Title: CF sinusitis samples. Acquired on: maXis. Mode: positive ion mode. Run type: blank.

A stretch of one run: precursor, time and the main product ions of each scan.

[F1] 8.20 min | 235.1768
BEGIN PEAKS
116.9296=440
120.0753=431
131.0877=1000
134.0920=95
220.0917=655
223.1254=345
223.9080=164
226.0991=328
END PEAKS

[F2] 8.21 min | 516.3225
BEGIN PEAKS
107.9644=349
202.1201=569
248.1209=1000
252.9845=297
266.1319=308
313.2054=328
344.1693=287
456.3097=272
457.3092=497
516.3237=379
END PEAKS

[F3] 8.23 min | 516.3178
BEGIN PEAKS
158.9647=849
203.1161=712
230.1117=657
250.1279=1000
263.1087=699
268.8894=726
306.8768=836
310.9096=753
344.1777=671
392.8399=671
END PEAKS

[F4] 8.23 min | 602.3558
BEGIN PEAKS
243.9378=287
265.1464=275
306.2496=354
331.9147=303
454.7995=326
492.9945=264
512.2866=320
517.2353=264
559.3513=253
602.3506=1000
END PEAKS

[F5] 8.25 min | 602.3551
BEGIN PEAKS
158.9672=388
200.9464=354
262.9290=354
309.8858=395
398.8800=333
432.8733=367
453.8408=333
466.8855=347
545.8081=388
602.3632=1000
END PEAKS

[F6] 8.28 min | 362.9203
BEGIN PEAKS
90.9755=327
109.0985=415
134.9969=314
158.9637=1000
218.9270=321
232.0540=346
233.0859=384
242.0393=484
300.8804=667
316.8825=327
END PEAKS

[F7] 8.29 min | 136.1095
BEGIN PEAKS
106.0617=385
107.0651=241
117.0566=115
119.0525=128
119.0679=202
120.0783=441
121.0861=1000
122.0910=122
134.0928=167
136.1080=504
END PEAKS

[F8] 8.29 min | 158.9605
BEGIN PEAKS
101.9764=130
104.0427=130
115.0030=380
117.0674=324
118.0600=435
128.0432=546
134.9345=278
145.0678=565
146.0797=1000
END PEAKS

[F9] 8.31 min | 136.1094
BEGIN PEAKS
92.0473=125
104.0468=127
106.0633=324
108.0823=125
117.0653=123
118.0644=140
120.0774=1000
121.0863=873
124.0727=136
134.0920=219
END PEAKS

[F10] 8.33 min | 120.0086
BEGIN PEAKS
92.0492=1000
103.0565=459
106.0614=910
END PEAKS

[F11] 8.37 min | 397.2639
BEGIN PEAKS
112.0260=1000
130.9966=487
223.0511=571
267.1561=462
294.8985=454
295.1788=403
304.1878=420
323.2127=479
341.2340=647
343.2275=487
END PEAKS

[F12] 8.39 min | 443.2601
BEGIN PEAKS
169.1884=299
174.9945=284
222.9055=348
319.8511=333
323.2152=451
324.2298=338
340.8021=274
341.2314=1000
359.2479=618
360.2459=284
END PEAKS

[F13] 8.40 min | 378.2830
BEGIN PEAKS
96.0734=845
114.1360=944
194.0885=732
217.1404=930
223.0481=789
243.9441=774
245.1516=1000
294.8746=718
331.2117=718
359.2534=747
END PEAKS

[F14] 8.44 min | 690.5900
BEGIN PEAKS
332.2880=479
333.2889=250
335.3062=127
347.8963=167
381.2909=1000
382.2939=384
385.1702=137
385.2405=155
659.5316=144
688.5209=137
END PEAKS

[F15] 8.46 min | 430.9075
BEGIN PEAKS
158.9612=1000
163.0276=406
204.9325=336
226.9477=392
250.1720=343
266.2428=371
312.3008=315
325.8550=413
335.1859=350
340.8535=336
END PEAKS

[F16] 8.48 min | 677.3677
BEGIN PEAKS
123.0374=284
172.1105=279
323.2628=347
336.9341=311
444.8552=290
515.2864=368
576.7825=284
576.8160=295
675.4584=305
677.3699=1000
END PEAKS

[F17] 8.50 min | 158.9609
BEGIN PEAKS
142.0609=440
145.0678=379
146.0777=1000
156.9587=448
END PEAKS

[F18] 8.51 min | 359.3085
BEGIN PEAKS
162.9107=697
204.0787=737
224.8977=684
230.0604=842
263.0829=869
272.9776=540
278.8585=553
298.9313=526
307.1523=553
313.2089=1000
END PEAKS

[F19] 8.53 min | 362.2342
BEGIN PEAKS
158.9597=220
200.9295=266
230.0574=303
232.0570=225
238.9284=307
249.1563=239
270.9952=243
320.8949=220
359.2308=220
362.2362=1000
END PEAKS

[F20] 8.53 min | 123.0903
BEGIN PEAKS
106.0649=1000
107.0682=447
120.0753=375
123.0926=309
END PEAKS

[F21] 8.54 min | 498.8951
BEGIN PEAKS
128.1378=281
134.9992=249
158.9635=683
226.9465=1000
228.9449=265
248.9239=238
269.1147=317
397.2662=259
406.9878=307
496.3098=275
END PEAKS

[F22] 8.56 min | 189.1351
BEGIN PEAKS
104.0448=284
106.0601=112
116.0597=35
134.0962=1000
135.0971=509
148.1086=154
149.1130=325
160.1059=177
174.1346=195
END PEAKS

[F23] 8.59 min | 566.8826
BEGIN PEAKS
90.9736=426
141.0971=478
158.9597=1000
226.9466=496
300.8820=487
317.3220=478
320.8877=435
323.8535=469
381.0567=522
431.2930=522
END PEAKS

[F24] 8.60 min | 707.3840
BEGIN PEAKS
177.1096=114
185.0739=130
226.9468=193
313.2722=116
330.9075=112
467.1866=102
543.3606=104
704.4452=102
705.4193=100
707.3777=1000
END PEAKS

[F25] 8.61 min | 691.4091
BEGIN PEAKS
200.9605=217
262.9312=214
270.9690=193
331.2226=214
358.3018=600
359.2977=203
512.8182=190
524.9948=193
558.3492=190
691.4153=1000
END PEAKS

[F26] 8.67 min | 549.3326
BEGIN PEAKS
148.0432=373
183.0597=693
185.0793=520
191.0644=413
203.0820=400
225.0707=427
410.8068=360
437.2027=440
489.3065=493
549.3310=1000
END PEAKS

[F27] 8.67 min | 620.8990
BEGIN PEAKS
216.9292=504
258.1673=558
260.9407=549
263.1281=460
278.9183=549
288.9210=549
415.1504=487
584.3734=690
619.3633=743
620.8991=1000
END PEAKS

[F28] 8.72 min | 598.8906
BEGIN PEAKS
136.0069=275
262.0896=341
378.8300=308
378.9153=308
398.8982=330
451.8123=269
463.3033=297
561.3157=286
597.3631=280
598.8907=1000
END PEAKS

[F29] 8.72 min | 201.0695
BEGIN PEAKS
96.9356=442
126.1205=295
148.9774=380
150.9706=326
154.9480=333
155.0694=302
158.9711=1000
159.0952=310
160.9682=411
188.1350=450
END PEAKS

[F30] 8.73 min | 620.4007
BEGIN PEAKS
158.9608=855
200.9492=803
312.9870=631
347.1803=1000
371.1533=684
382.2970=631
414.8828=737
429.2991=645
500.2546=645
508.3617=684
END PEAKS
